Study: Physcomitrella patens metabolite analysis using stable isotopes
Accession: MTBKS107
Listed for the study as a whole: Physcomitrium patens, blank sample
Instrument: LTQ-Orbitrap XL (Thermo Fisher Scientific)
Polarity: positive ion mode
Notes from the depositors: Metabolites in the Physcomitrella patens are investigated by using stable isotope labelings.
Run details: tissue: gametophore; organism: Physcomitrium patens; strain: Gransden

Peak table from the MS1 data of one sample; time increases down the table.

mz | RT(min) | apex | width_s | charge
353.116 | 6.91 | 4.6e5 | 8 | -
501.145 | 6.91 | 4.3e5 | 11 | -
619.142 | 6.91 | 4.0e5 | 11 | 1
202.180 | 6.91 | 3.7e5 | 7 | -
487.134 | 6.91 | 3.4e5 | 7 | -
349.116 | 6.91 | 3.4e5 | 6 | -
265.082 | 6.91 | 3.3e5 | 11 | -
623.253 | 6.91 | 3.3e5 | 8 | -
221.115 | 6.91 | 3.1e5 | 6 | -
149.057 | 6.91 | 3.1e5 | 20 | -
383.131 | 6.91 | 3.0e5 | 10 | -
456.171 | 6.91 | 2.9e5 | 5 | -
619.221 | 6.91 | 2.8e5 | 7 | -
221.128 | 6.91 | 2.7e5 | 10 | -
417.210 | 6.91 | 2.7e5 | 5 | -
219.112 | 6.91 | 2.6e5 | 8 | -
281.065 | 6.91 | 2.5e5 | 11 | -
385.147 | 6.91 | 2.4e5 | 12 | -
481.133 | 6.91 | 2.4e5 | 15 | 2
799.285 | 6.91 | 2.4e5 | 7 | -
295.102 | 6.91 | 2.2e5 | 13 | -
343.137 | 6.91 | 2.1e5 | 8 | -
593.151 | 6.91 | 1.9e5 | 15 | -
249.123 | 6.91 | 1.9e5 | 8 | -
479.117 | 6.91 | 1.8e5 | 10 | -
277.064 | 6.91 | 1.6e5 | 11 | -
355.066 | 6.91 | 1.6e5 | 8 | -
671.268 | 6.91 | 1.6e5 | 8 | -
234.953 | 6.91 | 1.5e5 | 13 | -
207.076 | 6.91 | 1.5e5 | 18 | -
561.193 | 6.91 | 1.5e5 | 7 | -
785.305 | 6.91 | 1.5e5 | 7 | -
188.635 | 6.91 | 1.4e5 | 11 | -
563.140 | 6.91 | 1.4e5 | 13 | -
355.095 | 6.91 | 1.4e5 | 16 | -
223.058 | 6.91 | 1.4e5 | 8 | -
475.215 | 6.91 | 1.4e5 | 8 | -
325.152 | 6.91 | 1.4e5 | 5 | -
228.098 | 6.91 | 1.4e5 | 6 | -
180.127 | 6.91 | 1.4e5 | 6 | -
231.149 | 6.94 | 8.6e5 | 15 | -
283.102 | 6.94 | 6.9e5 | 10 | -
259.120 | 6.94 | 6.2e5 | 8 | 1
121.050 | 6.94 | 5.2e5 | 10 | -
277.167 | 6.94 | 5.2e5 | 8 | -
256.129 | 6.94 | 3.5e5 | 8 | -
258.123 | 6.94 | 3.0e5 | 8 | -
459.184 | 6.94 | 2.7e5 | 6 | -
460.203 | 6.94 | 2.4e5 | 8 | -
387.199 | 6.94 | 2.4e5 | 7 | -
803.316 | 6.94 | 2.3e5 | 6 | -
229.155 | 6.94 | 2.0e5 | 11 | -
328.160 | 6.94 | 1.9e5 | 31 | -
135.065 | 6.94 | 1.6e5 | 22 | -
119.079 | 6.94 | 1.6e5 | 7 | -
534.149 | 6.94 | 1.5e5 | 10 | -
313.143 | 6.94 | 1.5e5 | 7 | -
198.218 | 6.97 | 1.6e5 | 14 | -
267.145 | 6.97 | 1.4e5 | 10 | -
157.130 | 6.97 | 1.4e5 | 17 | -
494.200 | 6.97 | 1.4e5 | 10 | -
187.135 | 6.99 | 1.0e6 | 15 | 2
357.134 | 6.99 | 5.7e5 | 15 | 1
356.119 | 6.99 | 4.6e5 | 29 | -
369.075 | 6.99 | 2.4e5 | 15 | -
328.103 | 6.99 | 2.3e5 | 15 | 1
198.135 | 6.99 | 2.0e5 | 10 | -
173.125 | 6.99 | 1.7e5 | 25 | -
356.137 | 6.99 | 1.7e5 | 11 | -
187.634 | 6.99 | 1.6e5 | 13 | -
158.154 | 6.99 | 1.5e5 | 10 | -
180.139 | 6.99 | 1.4e5 | 16 | -
377.048 | 7.02 | 8.2e5 | 25 | 1
188.631 | 7.02 | 6.3e5 | 20 | -
188.132 | 7.02 | 4.0e5 | 13 | -
376.254 | 7.02 | 3.4e5 | 15 | -
276.101 | 7.02 | 1.5e5 | 20 | -
379.064 | 7.02 | 1.4e5 | 8 | -
719.165 | 7.02 | 1.4e5 | 23 | -
295.124 | 7.05 | 1.1e6 | 15 | 1
373.263 | 7.05 | 4.4e5 | 18 | -
294.127 | 7.05 | 1.7e5 | 15 | -
375.257 | 7.05 | 1.4e5 | 13 | -
279.092 | 7.07 | 3.3e5 | 18 | 1
235.071 | 7.16 | 2.4e5 | 16 | -
347.082 | 7.19 | 1.7e5 | 18 | -
161.057 | 7.22 | 1.9e5 | 11 | -
251.035 | 7.25 | 6.2e5 | 13 | 1
434.128 | 7.25 | 1.8e5 | 15 | -
325.022 | 7.25 | 1.4e5 | 36 | 1
238.074 | 7.28 | 7.1e5 | 15 | 1
581.188 | 7.28 | 6.2e5 | 15 | 1
577.156 | 7.28 | 2.5e5 | 15 | 1
263.152 | 7.31 | 3.1e5 | 17 | 1
243.149 | 7.34 | 4.9e5 | 27 | 1
214.119 | 7.34 | 3.2e5 | 25 | 2
213.620 | 7.34 | 1.7e5 | 25 | 2
149.136 | 7.34 | 1.5e5 | 23 | -
151.130 | 7.37 | 2.3e5 | 25 | 2
241.155 | 7.37 | 1.5e5 | 27 | 1
151.055 | 7.40 | 4.0e5 | 6 | 1
158.092 | 7.44 | 2.6e5 | 12 | -
151.055 | 7.51 | 8.5e5 | 12 | 1
170.081 | 7.51 | 2.7e5 | 42 | 1
335.074 | 7.51 | 1.5e5 | 66 | 1
305.063 | 7.64 | 4.6e5 | 79 | 1
309.139 | 7.64 | 1.8e5 | 33 | 1
285.131 | 7.68 | 7.6e5 | 70 | 1
119.083 | 7.75 | 8.0e5 | 16 | -
267.107 | 7.75 | 1.8e5 | 94 | 1
230.990 | 7.78 | 6.6e5 | 31 | 1
314.145 | 7.78 | 1.7e5 | 94 | -
284.134 | 7.82 | 6.9e5 | 90 | 1
211.058 | 7.82 | 5.2e5 | 33 | 1
210.061 | 7.82 | 4.8e5 | 35 | 1
193.034 | 7.85 | 2.4e5 | 22 | 1
105.055 | 7.88 | 1.4e5 | 113 | -
101.060 | 8.09 | 5.3e5 | 28 | -
119.083 | 8.13 | 6.6e5 | 7 | -
119.083 | 8.16 | 7.9e5 | 11 | -
321.962 | 8.34 | 1.5e5 | 22 | -
107.070 | 8.42 | 4.4e5 | 31 | 1
322.970 | 8.42 | 3.2e5 | 33 | 1
312.165 | 8.49 | 1.7e5 | 77 | 1
385.184 | 8.71 | 2.0e5 | 37 | -
101.060 | 8.97 | 3.1e5 | 34 | -
119.083 | 9.04 | 9.9e5 | 11 | -
131.047 | 9.04 | 6.4e5 | 11 | -
124.039 | 9.11 | 3.1e5 | 6 | 1
131.047 | 9.14 | 9.7e5 | 10 | 1
383.131 | 9.14 | 3.0e5 | 76 | -
195.088 | 9.14 | 1.5e5 | 167 | -
131.047 | 9.25 | 9.3e5 | 15 | -
119.083 | 9.39 | 3.3e5 | 24 | -
101.060 | 9.58 | 1.7e5 | 44 | -
277.167 | 9.65 | 3.4e5 | 57 | 1
279.097 | 9.69 | 1.9e5 | 34 | 1
131.047 | 9.77 | 2.3e5 | 31 | -
119.083 | 9.84 | 2.2e5 | 9 | -
330.140 | 9.96 | 1.5e5 | 19 | 1
195.088 | 10.08 | 1.5e5 | 28 | -
141.959 | 10.20 | 1.4e5 | 15 | -
101.060 | 10.24 | 1.4e5 | 45 | -
409.150 | 10.28 | 2.9e5 | 9 | 1
119.083 | 10.28 | 2.6e5 | 16 | -
124.039 | 10.32 | 1.9e5 | 7 | -
522.203 | 10.35 | 1.6e5 | 8 | -
167.093 | 10.38 | 2.1e5 | 8 | -
325.113 | 10.38 | 1.6e5 | 10 | 1
829.282 | 10.38 | 1.5e5 | 8 | -
649.219 | 10.38 | 1.4e5 | 6 | -
386.067 | 10.42 | 1.1e6 | 8 | -
238.074 | 10.42 | 8.6e5 | 6 | -
125.036 | 10.42 | 7.2e5 | 8 | 1
357.116 | 10.42 | 6.5e5 | 8 | 1
207.005 | 10.42 | 6.3e5 | 8 | -
345.131 | 10.42 | 5.5e5 | 8 | 1
153.068 | 10.42 | 5.1e5 | 6 | -
501.145 | 10.42 | 5.0e5 | 6 | 1
353.116 | 10.42 | 4.8e5 | 8 | 1
141.047 | 10.42 | 4.8e5 | 8 | -
151.094 | 10.42 | 3.9e5 | 8 | -
225.092 | 10.42 | 3.7e5 | 8 | 1
191.117 | 10.42 | 3.4e5 | 8 | -
381.075 | 10.42 | 3.1e5 | 8 | -
205.133 | 10.42 | 3.1e5 | 6 | -
377.048 | 10.42 | 3.1e5 | 10 | 1
251.035 | 10.42 | 2.9e5 | 8 | -
576.160 | 10.42 | 2.8e5 | 10 | -
369.111 | 10.42 | 2.7e5 | 8 | -
344.134 | 10.42 | 2.6e5 | 12 | -
301.180 | 10.42 | 2.3e5 | 6 | -
670.099 | 10.42 | 1.9e5 | 6 | 1
150.058 | 10.42 | 1.9e5 | 6 | -
221.115 | 10.42 | 1.9e5 | 8 | -
237.074 | 10.42 | 1.8e5 | 10 | -
265.081 | 10.42 | 1.7e5 | 8 | -
141.018 | 10.42 | 1.7e5 | 8 | -
136.062 | 10.42 | 1.5e5 | 6 | -
235.107 | 10.42 | 1.5e5 | 8 | -
293.126 | 10.42 | 1.4e5 | 6 | -
131.034 | 10.45 | 1.8e5 | 10 | -
518.172 | 10.45 | 1.6e5 | 8 | -
183.078 | 10.48 | 8.0e5 | 8 | -
249.123 | 10.48 | 1.4e5 | 12 | -
131.047 | 10.52 | 1.9e5 | 66 | -
119.083 | 10.59 | 2.9e5 | 65 | -
182.081 | 10.63 | 4.2e5 | 11 | 1
124.097 | 10.63 | 4.2e5 | 7 | 1
210.061 | 10.66 | 6.9e5 | 13 | 1
213.133 | 10.66 | 4.2e5 | 8 | -
193.034 | 10.66 | 3.8e5 | 13 | 1
230.990 | 10.66 | 3.7e5 | 13 | 1
211.058 | 10.66 | 3.5e5 | 13 | 1
175.024 | 10.66 | 2.6e5 | 13 | 1
125.094 | 10.66 | 2.4e5 | 13 | 1
145.026 | 10.66 | 1.6e5 | 13 | -
375.105 | 10.66 | 1.6e5 | 15 | 1
353.017 | 10.66 | 1.5e5 | 8 | 1
124.097 | 10.70 | 5.1e5 | 8 | 1
